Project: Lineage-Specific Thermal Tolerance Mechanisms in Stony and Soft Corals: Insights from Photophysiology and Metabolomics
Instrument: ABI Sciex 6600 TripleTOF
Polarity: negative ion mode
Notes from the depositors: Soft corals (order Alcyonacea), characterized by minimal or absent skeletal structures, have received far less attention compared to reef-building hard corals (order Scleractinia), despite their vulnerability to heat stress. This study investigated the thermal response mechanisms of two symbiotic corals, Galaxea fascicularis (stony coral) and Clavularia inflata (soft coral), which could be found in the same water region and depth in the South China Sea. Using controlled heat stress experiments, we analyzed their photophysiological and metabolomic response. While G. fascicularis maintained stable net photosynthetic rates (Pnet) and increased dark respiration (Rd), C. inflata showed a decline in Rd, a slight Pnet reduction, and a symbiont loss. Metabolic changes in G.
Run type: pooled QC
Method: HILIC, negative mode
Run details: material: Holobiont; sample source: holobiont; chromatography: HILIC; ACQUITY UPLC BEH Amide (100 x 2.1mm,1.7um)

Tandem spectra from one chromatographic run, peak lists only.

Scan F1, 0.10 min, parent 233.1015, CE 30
<moz>59.015 61.990 76.968 81.034 83.050 136.939 153.029 154.947 160.075 185.093 196.904 214.914 217.147</moz>
<relInt>2 3 3 2 3 6 2 12 1 1 100 93 1</relInt>

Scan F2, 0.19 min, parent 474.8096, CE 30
<moz>61.988 134.893 146.969 148.967 201.905 288.892 294.903 400.865 416.849</moz>
<relInt>20 9 41 6 15 26 6 100 16</relInt>

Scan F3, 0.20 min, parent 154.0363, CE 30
<moz>41.014 42.000 45.995 57.977 61.991 65.998 66.011 68.017 68.025 82.029 83.013 84.023 85.004 96.959 111.033 116.932 124.014 127.032 137.006 137.019 137.026 154.037</moz>
<relInt>13 22 3 4 3 4 7 5 7 5 6 3 100 2 4 3 4 6 7 1 4 1</relInt>

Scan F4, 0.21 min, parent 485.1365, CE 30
<moz>400.867 466.881 485.137</moz>
<relInt>2 1 100</relInt>

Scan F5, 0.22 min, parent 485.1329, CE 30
<moz>400.847 400.870 405.201 423.217 485.134</moz>
<relInt>1 1 1 1 100</relInt>

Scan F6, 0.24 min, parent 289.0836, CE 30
<moz>59.016 61.990 118.924 151.039 156.057 174.039 183.047 184.055 188.938 196.047 211.044 212.051 221.082 289.084</moz>
<relInt>1 1 1 1 1 1 1 1 1 1 1 7 1 100</relInt>

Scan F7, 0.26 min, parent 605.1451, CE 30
<moz>146.964 231.938 265.153 316.889 350.126 561.150</moz>
<relInt>100 17 25 16 56 26</relInt>

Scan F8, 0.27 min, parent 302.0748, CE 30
<moz>59.017 61.987 61.991 211.029 272.081 302.073</moz>
<relInt>21 52 14 39 75 100</relInt>

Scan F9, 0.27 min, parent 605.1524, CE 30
<moz>146.965 605.159</moz>
<relInt>3 100</relInt>

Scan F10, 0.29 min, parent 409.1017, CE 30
<moz>59.014 265.143 288.075 409.105</moz>
<relInt>1 1 1 100</relInt>

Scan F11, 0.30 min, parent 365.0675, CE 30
<moz>59.015 61.988 80.964 116.934 176.893 194.900 194.916 248.972 248.990 269.244 283.257 283.273 332.910</moz>
<relInt>28 7 26 50 50 96 26 82 45 45 93 100 35</relInt>

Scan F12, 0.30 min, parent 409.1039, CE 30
<moz>59.013 212.046 238.838 238.909 248.979 265.151 288.077 409.105</moz>
<relInt>1 1 1 1 1 1 2 100</relInt>

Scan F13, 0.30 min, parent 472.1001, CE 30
<moz>61.988 146.963 248.974 409.111</moz>
<relInt>100 3 18 3</relInt>

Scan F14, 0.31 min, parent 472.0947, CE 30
<moz>61.989 62.025 146.965 248.978 265.146 323.254 409.102 410.092</moz>
<relInt>100 1 2 30 3 1 3 2</relInt>

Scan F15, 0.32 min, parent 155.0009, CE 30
<moz>59.014 76.970 136.937</moz>
<relInt>100 8 5</relInt>

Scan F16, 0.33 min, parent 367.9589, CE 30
<moz>61.987 79.957 96.958 114.927 116.921 248.971 284.266</moz>
<relInt>16 100 40 29 29 43 23</relInt>

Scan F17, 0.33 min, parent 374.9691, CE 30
<moz>59.015 61.988 78.919 79.957 80.916 96.961 114.929 146.966 279.218 338.915</moz>
<relInt>48 62 16 31 31 31 2 100 9 17</relInt>

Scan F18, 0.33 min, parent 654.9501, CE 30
<moz>119.952 146.958 225.930 545.029 547.047 580.987 582.985 583.011 618.964 618.985 619.997 654.959</moz>
<relInt>5 8 12 22 4 23 8 40 39 60 19 100</relInt>

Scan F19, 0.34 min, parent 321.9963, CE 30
<moz>79.958</moz>
<relInt>100</relInt>

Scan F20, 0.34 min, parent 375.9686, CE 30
<moz>78.918 79.956 80.917 96.959 114.926</moz>
<relInt>27 100 87 20 76</relInt>

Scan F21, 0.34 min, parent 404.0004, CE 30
<moz>78.919 79.957 96.963 114.926</moz>
<relInt>44 100 73 80</relInt>

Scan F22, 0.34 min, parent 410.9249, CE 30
<moz>59.016 78.920 80.919 80.964 116.925 406.912</moz>
<relInt>43 49 17 67 100 37</relInt>

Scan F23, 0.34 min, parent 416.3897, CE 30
<moz>59.014 79.958 96.959 114.927 116.920 336.835 379.056</moz>
<relInt>13 69 100 24 12 50 11</relInt>

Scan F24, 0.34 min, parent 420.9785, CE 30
<moz>78.913 78.919 79.956 80.917 96.959 114.926 116.922 142.924 305.824</moz>
<relInt>32 21 43 81 65 77 65 100 73</relInt>

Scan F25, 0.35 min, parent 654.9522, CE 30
<moz>580.997 583.003 618.974 618.990</moz>
<relInt>58 58 100 100</relInt>

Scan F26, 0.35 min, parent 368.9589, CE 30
<moz>79.958 96.958</moz>
<relInt>100 22</relInt>

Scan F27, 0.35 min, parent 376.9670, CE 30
<moz>59.011 79.958 114.931 223.003 276.886 281.240</moz>
<relInt>71 75 18 100 56 28</relInt>

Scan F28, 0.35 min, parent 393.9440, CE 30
<moz>79.957 80.916 80.962 96.963 114.924 116.928 126.056 223.037</moz>
<relInt>17 13 35 100 52 10 49 87</relInt>

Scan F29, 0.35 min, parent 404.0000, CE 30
<moz>78.919 79.955 80.917 96.956 96.963 114.932</moz>
<relInt>100 72 87 24 32 52</relInt>

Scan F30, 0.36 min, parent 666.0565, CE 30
<moz>666.058</moz>
<relInt>100</relInt>

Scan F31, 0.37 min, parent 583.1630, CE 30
<moz>112.040 123.008 175.988 190.013 233.024 234.041 236.059 237.082 252.988 271.060 273.043 299.030 315.026 317.074 318.058 319.064 341.078 345.070 346.081 368.085 376.095 412.071 431.108 458.119 471.107 471.131 493.136 583.168</moz>
<relInt>19 100 2 12 3 4 57 5 4 2 3 9 4 3 6 3 2 33 8 15 2 10 2 11 6 14 6 33</relInt>

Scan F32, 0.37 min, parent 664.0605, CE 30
<moz>664.065 664.147 664.189 664.289</moz>
<relInt>100 1 1 1</relInt>

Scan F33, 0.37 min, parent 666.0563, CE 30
<moz>666.057</moz>
<relInt>100</relInt>

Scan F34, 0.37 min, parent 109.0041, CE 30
<moz>65.017</moz>
<relInt>100</relInt>

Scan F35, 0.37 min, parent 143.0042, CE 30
<moz>66.004 69.976</moz>
<relInt>3 100</relInt>

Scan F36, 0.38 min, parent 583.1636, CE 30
<moz>112.039 123.008 156.065 190.013 233.032 234.041 236.055 252.991 263.129 291.161 299.029 299.037 300.038 301.032 318.058 341.091 345.068 346.080 361.100 368.077 412.065 412.092 458.118 458.139 471.126 547.408 581.309 583.168</moz>
<relInt>22 100 2 15 4 5 61 3 3 3 3 2 3 2 7 3 45 10 2 4 8 5 9 6 15 93 3 35</relInt>

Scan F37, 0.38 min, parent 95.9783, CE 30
<moz>60.967 76.963 77.971 79.957 95.980</moz>
<relInt>38 8 100 60 34</relInt>

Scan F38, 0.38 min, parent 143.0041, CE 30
<moz>69.977</moz>
<relInt>100</relInt>

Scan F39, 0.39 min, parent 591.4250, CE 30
<moz>307.156 335.187 563.398 591.426</moz>
<relInt>2 1 1 100</relInt>

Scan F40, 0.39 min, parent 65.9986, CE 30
<moz>65.999</moz>
<relInt>100</relInt>

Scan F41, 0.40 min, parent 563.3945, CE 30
<moz>307.158 563.396</moz>
<relInt>5 100</relInt>

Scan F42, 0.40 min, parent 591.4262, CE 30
<moz>307.158 335.188 575.429 591.426</moz>
<relInt>2 1 1 100</relInt>

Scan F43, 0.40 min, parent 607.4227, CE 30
<moz>351.185 591.426 607.429</moz>
<relInt>2 2 100</relInt>

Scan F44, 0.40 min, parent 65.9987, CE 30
<moz>65.999</moz>
<relInt>100</relInt>

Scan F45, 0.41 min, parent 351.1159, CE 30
<moz>65.999 80.049 96.010 96.966 110.027 112.038 122.019 124.039 126.060 140.036 146.018 150.990 156.064 163.028 181.039 205.042 206.039 207.053 221.035 222.039 250.029 250.075 251.077 252.054 279.072</moz>
<relInt>1 2 15 4 16 14 2 100 9 9 1 2 60 1 7 1 13 10 5 10 11 3 3 6 2</relInt>

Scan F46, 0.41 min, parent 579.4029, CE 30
<moz>323.168 579.407</moz>
<relInt>2 100</relInt>

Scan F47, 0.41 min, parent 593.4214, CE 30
<moz>309.150 337.181 593.423</moz>
<relInt>1 1 100</relInt>

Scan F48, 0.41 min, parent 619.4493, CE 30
<moz>156.064 335.185 337.177 593.423 619.446</moz>
<relInt>1 1 1 6 100</relInt>

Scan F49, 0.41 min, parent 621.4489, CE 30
<moz>337.183 619.461 621.453</moz>
<relInt>1 1 100</relInt>

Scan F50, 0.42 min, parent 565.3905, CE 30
<moz>309.151 565.391</moz>
<relInt>4 100</relInt>

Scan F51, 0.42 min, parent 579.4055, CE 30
<moz>323.165 565.390 579.407</moz>
<relInt>2 1 100</relInt>
